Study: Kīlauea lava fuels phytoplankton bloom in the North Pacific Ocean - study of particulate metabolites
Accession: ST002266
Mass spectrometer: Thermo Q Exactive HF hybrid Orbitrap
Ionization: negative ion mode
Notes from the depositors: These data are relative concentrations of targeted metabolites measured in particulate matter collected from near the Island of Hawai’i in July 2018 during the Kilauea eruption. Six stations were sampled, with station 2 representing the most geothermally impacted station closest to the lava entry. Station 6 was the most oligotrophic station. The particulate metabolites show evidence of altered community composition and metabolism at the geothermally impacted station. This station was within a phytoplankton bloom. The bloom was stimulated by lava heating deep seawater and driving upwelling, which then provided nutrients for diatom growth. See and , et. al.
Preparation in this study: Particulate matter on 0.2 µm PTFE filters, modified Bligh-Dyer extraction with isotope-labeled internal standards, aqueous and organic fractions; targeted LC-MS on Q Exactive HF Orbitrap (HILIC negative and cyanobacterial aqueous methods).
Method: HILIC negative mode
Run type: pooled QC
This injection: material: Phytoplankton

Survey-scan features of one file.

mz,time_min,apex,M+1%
109.040,19.90,4.4e5,-
60.983,19.96,5.3e5,-
114.935,19.98,4.0e5,-
62.996,20.04,4.4e6,-
60.983,20.05,6.3e5,-
61.115,20.07,4.5e5,-
60.869,20.07,4.0e5,-
106.040,20.08,1.3e6,-
109.040,20.08,4.2e5,-
114.935,20.16,4.0e5,-
106.040,20.21,1.9e6,-
107.035,20.21,7.6e5,-
109.040,20.21,6.8e5,-
83.024,20.21,6.2e5,-
96.959,20.28,9.4e5,-
60.983,20.30,5.2e5,-
60.983,20.39,6.8e5,-
60.869,20.44,4.2e5,-
107.035,20.45,5.9e5,-
132.983,20.47,1.8e6,-
60.983,20.47,6.3e5,-
114.935,20.56,3.8e5,-
60.983,20.59,6.4e5,-
60.869,20.61,4.0e5,-
106.040,20.76,1.7e6,-
107.035,20.76,6.4e5,-
109.040,20.76,6.1e5,-
91.029,20.76,3.7e5,-
94.979,20.81,1.6e6,-
60.983,20.90,7.2e5,-
134.981,20.90,5.7e5,-
61.001,20.90,5.5e5,-
206.952,20.99,3.7e5,-
190.974,21.01,5.2e5,-
135.944,21.02,1.0e6,-
114.935,21.02,3.6e5,-
148.961,21.07,8.4e5,-
61.001,21.10,7.0e5,-
90.970,21.14,3.5e6,-
106.040,21.14,1.3e6,-
75.993,21.18,1.0e6,-
137.940,21.18,8.6e5,-
114.935,21.18,4.0e5,-
74.993,21.19,7.1e6,-
60.983,21.21,6.5e5,-
106.040,21.22,1.6e6,-
76.990,21.22,1.1e6,-
107.035,21.22,5.8e5,-
109.040,21.22,4.5e5,-
114.935,21.25,5.1e5,-
137.940,21.31,1.5e6,-
102.988,21.33,1.0e6,-
60.983,21.33,6.5e5,-
109.040,21.33,5.1e5,-
114.935,21.41,4.5e5,-
135.944,21.42,3.7e6,-
76.990,21.45,1.1e6,-
83.024,21.53,1.5e7,-
106.040,21.53,1.4e7,-
68.013,21.53,9.8e6,-
65.013,21.53,7.7e6,-
109.040,21.53,6.9e6,-
107.035,21.53,6.5e6,-
122.035,21.53,5.0e6,-
91.029,21.53,4.6e6,-
92.024,21.53,4.5e6,-
93.008,21.53,4.2e6,-
98.024,21.53,3.9e6,-
95.024,21.53,3.5e6,-
82.029,21.53,3.0e6,-
108.019,21.53,2.9e6,-
99.019,21.53,2.7e6,-
136.051,21.53,2.7e6,-
96.008,21.53,2.6e6,-
148.051,21.53,2.4e6,-
125.035,21.53,2.3e6,-
131.035,21.53,2.1e6,-
105.045,21.53,2.0e6,-
110.035,21.53,1.8e6,-
145.051,21.53,1.7e6,-
118.040,21.53,1.6e6,-
81.045,21.53,1.5e6,-
132.056,21.53,1.4e6,-
120.056,21.53,1.4e6,-
75.008,21.53,1.4e6,-
121.051,21.53,1.3e6,-
163.062,21.53,1.2e6,-
130.040,21.53,1.1e6,-
123.055,21.53,1.0e6,-
80.916,21.53,7.6e5,-
78.918,21.53,6.4e5,-
112.039,21.53,6.3e5,-
84.019,21.53,4.6e5,-
171.067,21.53,4.5e5,-
